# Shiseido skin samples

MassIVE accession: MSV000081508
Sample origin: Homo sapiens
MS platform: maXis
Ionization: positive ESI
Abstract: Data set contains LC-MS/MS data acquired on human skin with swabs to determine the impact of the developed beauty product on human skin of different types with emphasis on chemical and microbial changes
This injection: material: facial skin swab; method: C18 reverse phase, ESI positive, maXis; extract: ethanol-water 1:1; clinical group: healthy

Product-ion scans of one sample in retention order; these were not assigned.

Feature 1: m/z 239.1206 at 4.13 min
LARGE (> 10 %): m/z 105.0382 109.0254 163.0761 164.0773 228.9623

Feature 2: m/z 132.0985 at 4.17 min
LARGE (> 10 %): m/z 86.0968 86.1193 115.0404 123.0048 132.0993
SMALL (≤ 10 %): m/z 123.0745

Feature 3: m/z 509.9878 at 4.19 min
LARGE (> 10 %): m/z 95.0843 133.0853 144.0742 191.1187 206.9917 224.1282 251.1223 276.1503 337.1049 399.3276 405.4245 409.1671 409.8653 424.2207 432.2259 469.2575 498.4856 507.4977

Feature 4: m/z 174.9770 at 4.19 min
LARGE (> 10 %): m/z 156.9719 174.9754

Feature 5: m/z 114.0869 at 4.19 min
LARGE (> 10 %): m/z 96.9951 114.0878

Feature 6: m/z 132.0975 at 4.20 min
LARGE (> 10 %): m/z 79.0110 86.0933 113.9643 132.0982

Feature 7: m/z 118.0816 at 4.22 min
LARGE (> 10 %): m/z 86.5355 115.5064

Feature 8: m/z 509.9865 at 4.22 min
LARGE (> 10 %): m/z 153.0855 234.9613 261.1495 273.1815 285.1111 297.1071 375.3683 386.4708 393.2136 446.1583 449.2441 461.2836 475.1439 475.8785 480.4873 498.4936 498.9884 507.4956

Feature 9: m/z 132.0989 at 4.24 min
LARGE (> 10 %): m/z 86.0940 96.0332 132.0983

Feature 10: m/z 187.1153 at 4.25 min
LARGE (> 10 %): m/z 187.1183
SMALL (≤ 10 %): m/z 186.0548 186.1343

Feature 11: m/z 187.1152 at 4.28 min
LARGE (> 10 %): m/z 134.9416 152.9504 163.1098 170.0131 181.0054

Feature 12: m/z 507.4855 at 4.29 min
LARGE (> 10 %): m/z 86.1011 89.0611 155.1149 177.1093 230.0892 279.1877 325.9274 342.1379 354.0476 358.4262 360.8588 395.2218 408.2524 412.9393 454.9312 471.3441 498.2171 505.2711

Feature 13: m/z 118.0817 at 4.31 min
LARGE (> 10 %): m/z 118.0370 118.0852

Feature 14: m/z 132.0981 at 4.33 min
LARGE (> 10 %): m/z 86.0926 113.9623 132.1014
SMALL (≤ 10 %): m/z 91.0995

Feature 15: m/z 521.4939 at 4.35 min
LARGE (> 10 %): m/z 279.1002 309.1701 317.9495 320.9225 395.4883 431.1467 447.8701 483.5091 498.4949 499.5105 503.3582 507.4959 507.9946 508.5083 510.0112 516.4958 519.2834 519.3325

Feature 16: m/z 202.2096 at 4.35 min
LARGE (> 10 %): m/z 182.8983 183.1054 184.2017 184.9728 185.0203 193.9445

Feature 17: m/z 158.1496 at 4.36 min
LARGE (> 10 %): m/z 102.0896 106.9639 113.0979 124.9684 158.1532
SMALL (≤ 10 %): m/z 152.9516

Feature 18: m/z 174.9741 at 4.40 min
LARGE (> 10 %): m/z 120.9501 128.9798 137.9591 156.9714

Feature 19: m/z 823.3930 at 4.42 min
LARGE (> 10 %): m/z 453.3325 454.3392 647.3911
SMALL (≤ 10 %): m/z 259.9117 268.3333 281.1841 290.1871 308.2502 351.1748 412.9029 453.3821 454.1105 495.1396 501.4592 581.9272 619.2024 648.3854 819.2504

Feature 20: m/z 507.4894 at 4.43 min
LARGE (> 10 %): m/z 123.0410 175.0289 207.0999 225.9270 248.9259 321.9174 325.1062 366.9280 374.8867 398.8388 403.1680 414.9863 432.8721 458.8277 486.1764 493.2645 498.5007 498.6514

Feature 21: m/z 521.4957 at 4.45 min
LARGE (> 10 %): m/z 135.0770 135.0916 147.1068 254.1622 280.1778 284.1195 289.1483 330.9657 395.4825 401.8210 413.3504 439.0062 453.9457 498.4865 507.4999 507.9987 512.1716 519.3280

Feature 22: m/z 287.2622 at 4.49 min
LARGE (> 10 %): m/z 226.2157
SMALL (≤ 10 %): m/z 227.2180 270.2417

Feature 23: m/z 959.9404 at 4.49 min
LARGE (> 10 %): m/z 167.0666 361.2318 451.4909 456.8234 610.3444 670.7752 687.2441 725.3782 725.8829 743.8366 761.9770 810.6311 812.2750 841.4661 852.9578 957.2412 958.0256 959.9380

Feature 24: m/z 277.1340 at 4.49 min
LARGE (> 10 %): m/z 199.1119 201.0434 212.9143 222.9088 222.9899 245.1064 246.0616 248.9405 255.1348 258.1470 275.1483

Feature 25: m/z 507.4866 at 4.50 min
LARGE (> 10 %): m/z 100.0443 136.0829 147.1023 247.9202 314.1153 330.3887 341.1846 359.2354 382.1642 404.4816 410.8658 433.9472 455.1777 480.1515 480.4716 498.5017 502.9772 504.3779

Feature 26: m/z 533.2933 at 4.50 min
LARGE (> 10 %): m/z 87.0794 103.0781 117.0889 143.1095 147.0997 148.1033 165.1011 173.0968 177.1082 254.8736 311.8682 335.1783 372.1343 390.2417 395.4866 422.2474 469.3031 531.2618

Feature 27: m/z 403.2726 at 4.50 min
LARGE (> 10 %): m/z 226.2153 227.2173 270.2380 403.2779
SMALL (≤ 10 %): m/z 177.1388 213.0734 228.2236 271.2469 284.2384 332.8348 351.0041 362.4218 369.4476 372.2324 394.9269

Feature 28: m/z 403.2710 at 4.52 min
LARGE (> 10 %): m/z 226.2172 227.2253 270.2405 271.2467 305.8460 382.0922 403.2758
SMALL (≤ 10 %): m/z 89.0613 232.8566 237.9167 237.9633 255.0513 263.0796 284.8363 341.1396 345.1485 349.1845 376.8985

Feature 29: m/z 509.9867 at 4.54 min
LARGE (> 10 %): m/z 95.0127 156.9617 184.0725 249.9187 286.1104 307.1658 348.8141 368.4568 368.9685 384.2143 404.4882 421.9379 463.1459 493.3672 498.4910 507.5036 508.3211 509.9850

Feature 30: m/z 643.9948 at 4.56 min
LARGE (> 10 %): m/z 117.0914 133.1136 147.1006 223.1455 273.1949 349.1895 359.1612 403.0579 421.1170 449.1200 493.9550 497.8202 506.1141 519.7913 548.2766 558.4044 585.5922 642.4258

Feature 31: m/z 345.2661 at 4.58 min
LARGE (> 10 %): m/z 226.2158 227.2191

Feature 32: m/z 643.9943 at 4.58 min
LARGE (> 10 %): m/z 131.1063 148.1093 175.1052 177.1170 221.1363 292.8341 315.1860 337.0131 380.0605 389.1938 497.3270 525.1885 536.5372 558.8698 561.5453 568.8037 573.2422 641.9358

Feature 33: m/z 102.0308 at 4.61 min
LARGE (> 10 %): m/z 79.0146 84.9616 88.0209 97.0299 98.0271 100.0319

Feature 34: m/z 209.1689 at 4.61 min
LARGE (> 10 %): m/z 117.0913 128.1086 133.0999 144.0969 150.9897 158.1260 172.9572 190.1057 206.0264 209.1724

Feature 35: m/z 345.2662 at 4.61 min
LARGE (> 10 %): m/z 240.2313 241.2350 343.2942
SMALL (≤ 10 %): m/z 226.2167

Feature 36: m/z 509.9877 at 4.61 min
LARGE (> 10 %): m/z 118.0948 169.0173 194.0876 277.1371 320.8779 351.9296 362.9225 377.9008 396.8937 433.9664 447.8649 457.3114 498.5017 498.5312 498.9899 507.5004 507.6771 507.9895

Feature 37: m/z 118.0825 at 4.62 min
LARGE (> 10 %): m/z 98.9853 100.0226

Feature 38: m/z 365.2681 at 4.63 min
LARGE (> 10 %): m/z 126.0528 240.2322 262.2137 307.2722 308.2709
SMALL (≤ 10 %): m/z 123.1126 140.1318 202.1153 229.0032 245.8695 263.2205 280.1751 293.1220 308.3131 309.2768 321.2806 348.9937 354.8708

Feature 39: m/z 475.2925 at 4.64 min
LARGE (> 10 %): m/z 89.0608 101.0582 103.0743 117.0914 133.0848 158.0944 174.0218 235.1559 253.1562 275.1755 305.2406 343.1758 345.0106 384.3869 394.8034 416.2560 429.9860 473.2997

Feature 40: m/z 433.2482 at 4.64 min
LARGE (> 10 %): m/z 103.0727 117.0908 135.1119 233.1136 240.2318 307.2772 311.0439 319.1787 322.2934 323.1972 365.2723 366.2632 366.4089 370.8804 378.3748 406.1959 416.8148 433.2539

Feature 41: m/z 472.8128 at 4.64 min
LARGE (> 10 %): m/z 103.0726 117.0892 143.1063 147.1020 178.1134 185.0950 199.0854 218.9252 251.8614 319.0602 330.1867 332.1209 341.2430 359.9982 373.8633 375.9688 411.2554 439.2829

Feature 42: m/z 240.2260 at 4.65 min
LARGE (> 10 %): m/z 133.0643 156.9978 157.1001 212.7744 223.1381

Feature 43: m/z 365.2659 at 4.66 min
LARGE (> 10 %): m/z 123.0478 144.0613 157.9204 160.9836 181.0280 183.1042 240.2321 257.0569 270.1471 285.0926 300.8456 307.2721 312.9016 313.1973 325.4019 347.7514 362.0273 363.2361

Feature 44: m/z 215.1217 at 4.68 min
LARGE (> 10 %): m/z 105.0533 175.9353 175.9702

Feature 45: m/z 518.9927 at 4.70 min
LARGE (> 10 %): m/z 117.0922 177.1159 201.0747 216.1236 223.1558 375.1894 498.4946 499.0992 507.4969 508.0039 511.0094 517.3195
SMALL (≤ 10 %): m/z 103.0749 130.1043 257.1248 372.8767 470.2884 504.3138

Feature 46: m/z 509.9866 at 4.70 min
LARGE (> 10 %): m/z 95.0093 103.0759 133.0823 147.1045 203.0789 203.1110 317.1880 323.1165 340.9834 431.4572 442.8144 451.4841 478.3095 498.4938 498.9920 507.2770 507.4980 508.0088

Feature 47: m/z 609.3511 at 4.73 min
LARGE (> 10 %): m/z 111.0823 161.1150 168.1120 175.1453 177.1113 239.0933 249.1736 265.1667 285.1667 325.2180 349.1530 371.2234 384.2288 472.2821 495.8099 572.9314 606.8718 607.2841

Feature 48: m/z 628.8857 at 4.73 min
LARGE (> 10 %): m/z 103.0735 117.0890 147.0878 217.1576 219.1710 241.1337 272.9259 361.2432 367.2299 395.1564 409.7844 417.2588 464.9313 491.8133 533.7870 536.7448 548.6612 627.3723

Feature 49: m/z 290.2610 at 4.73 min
LARGE (> 10 %): m/z 96.0798 97.0640 203.0569 225.1634 242.2502 243.2501 259.1224 260.9145 261.9172 263.0534 272.0135 276.1238 288.2930

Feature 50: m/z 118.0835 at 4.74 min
LARGE (> 10 %): m/z 100.0234 118.0858

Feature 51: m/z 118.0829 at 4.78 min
LARGE (> 10 %): m/z 118.0852
SMALL (≤ 10 %): m/z 100.0272 113.0806

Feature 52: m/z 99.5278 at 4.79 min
LARGE (> 10 %): m/z 88.0210 88.5246 97.5289
SMALL (≤ 10 %): m/z 95.0795

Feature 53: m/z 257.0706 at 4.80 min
LARGE (> 10 %): m/z 198.9507 218.1100 222.9387 234.9529 235.1564 240.2202

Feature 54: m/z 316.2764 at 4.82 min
LARGE (> 10 %): m/z 250.2513 280.2625 281.2665 298.2710
SMALL (≤ 10 %): m/z 197.1863 278.2465 299.2752

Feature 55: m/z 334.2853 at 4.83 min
LARGE (> 10 %): m/z 105.0705 242.2432 251.2383 252.2609 263.9138 284.1950 316.2898 319.3180 325.7308
SMALL (≤ 10 %): m/z 285.1756

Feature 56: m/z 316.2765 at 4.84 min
LARGE (> 10 %): m/z 250.2523 280.2617 281.2650 298.2713
SMALL (≤ 10 %): m/z 197.1871 214.2144 251.2518 262.2527

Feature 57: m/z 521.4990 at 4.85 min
LARGE (> 10 %): m/z 83.0570 117.0924 146.0942 147.1011 159.0309 161.1154 177.0576 221.1577 247.9353 363.8339 387.9642 415.1226 456.7289 498.4846 498.9852 507.5006 507.9767 519.3252

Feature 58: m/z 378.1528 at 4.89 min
LARGE (> 10 %): m/z 241.1499 284.1878 296.8448 360.1502 361.1539
SMALL (≤ 10 %): m/z 109.1238 125.0941 177.1121 193.9839 240.2238 260.1088 288.1870 295.1620 315.8928 332.2067 362.1710 365.0670 370.0732

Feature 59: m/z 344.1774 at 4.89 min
LARGE (> 10 %): m/z 162.0185 240.2321
SMALL (≤ 10 %): m/z 149.0971 162.1431 164.0088 183.1703 218.0851 226.2138 235.0636 246.8898 269.0543 272.8883 300.2112 306.9309 308.9185 326.1769

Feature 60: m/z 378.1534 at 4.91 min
LARGE (> 10 %): m/z 240.2280 360.1514
SMALL (≤ 10 %): m/z 175.9672 193.9786 232.0141 247.0984 270.1409 284.1932 285.1965 289.1763 302.2027 342.1389 360.2143 360.6543 361.1455 362.1501 369.1610 369.1744

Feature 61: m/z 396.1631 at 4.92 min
LARGE (> 10 %): m/z 360.1515 378.1621 379.1639
SMALL (≤ 10 %): m/z 317.2126 334.0281 361.1537 378.1095 380.1500

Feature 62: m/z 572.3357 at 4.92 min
LARGE (> 10 %): m/z 89.0565 103.0755 117.0887 133.0858 138.1026 147.1014 291.1533 299.2152 313.8367 327.8176 377.2259 378.1666 390.3492 396.1812 503.2917 520.4406 553.3308 569.3254

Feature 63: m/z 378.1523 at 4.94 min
LARGE (> 10 %): m/z 125.0926 225.1508 259.1558 284.1852 344.2245 359.2578 360.1520 361.1518 368.8816 374.9589
SMALL (≤ 10 %): m/z 140.0351 241.1389 250.8588 346.0750 363.1331 369.1469 371.8751 376.1764

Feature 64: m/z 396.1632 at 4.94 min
LARGE (> 10 %): m/z 360.1481 378.1608 379.1663 380.1483
SMALL (≤ 10 %): m/z 184.0227 209.1015 210.9961 211.1686 250.0060 312.9167 358.2024 369.0533 369.8678 379.3102 380.8868 382.1726 386.0137 394.2717

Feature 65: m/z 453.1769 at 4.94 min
LARGE (> 10 %): m/z 126.0539 152.0849 181.0857 213.8812 229.1218 237.0520 242.9361 283.1129 288.9241 320.8853 360.1472 378.1556 378.1852 412.0923 414.3181 450.9482 451.2190 451.2694

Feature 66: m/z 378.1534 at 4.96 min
LARGE (> 10 %): m/z 99.0427 133.0983 149.0126 161.0840 204.9743 217.1176 230.1678 238.1487 238.9982 271.1483 311.9228 313.0593 344.1799 357.9780 359.2175 360.1490 365.6611 368.6761

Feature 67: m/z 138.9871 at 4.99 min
LARGE (> 10 %): m/z 83.0876 84.9588 101.9819 102.9671 120.9805

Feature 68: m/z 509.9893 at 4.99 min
LARGE (> 10 %): m/z 87.0398 89.0639 99.0447 117.0851 177.1239 221.1370 229.9382 329.4089 377.9256 419.2852 433.9460 446.8365 451.4880 455.3515 498.5209 498.6580 499.5166 507.5017

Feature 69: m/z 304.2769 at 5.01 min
LARGE (> 10 %): m/z 95.0839 109.0994 111.1161 186.0497 193.0001 212.9187 225.1984 227.0687 249.9028 256.2613 259.0498 262.9820 265.0214 275.1875 286.2747 287.0765 297.9184 302.3065

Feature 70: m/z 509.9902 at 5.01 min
LARGE (> 10 %): m/z 133.0859 175.1300 189.0089 189.0436 249.1780 254.1057 266.1368 293.3224 420.8369 424.4874 451.5068 454.9540 455.0172 467.2863 487.1361 498.5029 499.4939 507.5021

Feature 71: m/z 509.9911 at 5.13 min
LARGE (> 10 %): m/z 89.0585 102.0711 103.0754 117.0922 124.0799 133.0845 147.1048 173.1234 173.9979 175.1356 177.1157 178.1142 243.1483 348.9910 458.8600 488.2357 498.4873 507.5006

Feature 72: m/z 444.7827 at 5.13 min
LARGE (> 10 %): m/z 95.0879 103.0745 111.0779 113.0600 117.0924 191.1232 234.8661 272.8722 282.8495 286.8205 307.1971 311.1089 325.2758 353.0584 360.3613 391.2435 436.6930 442.3492

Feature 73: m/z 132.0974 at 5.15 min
LARGE (> 10 %): m/z 86.0975 108.5183 132.0987
SMALL (≤ 10 %): m/z 113.9712

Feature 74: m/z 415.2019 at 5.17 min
LARGE (> 10 %): m/z 119.0842 120.0892 129.0505
SMALL (≤ 10 %): m/z 89.0572 113.0019 133.0640 135.0836 151.0876 177.9420 295.8538 301.3655 308.8149 336.1290 338.2123 354.9879 372.8937 387.2403 390.8481
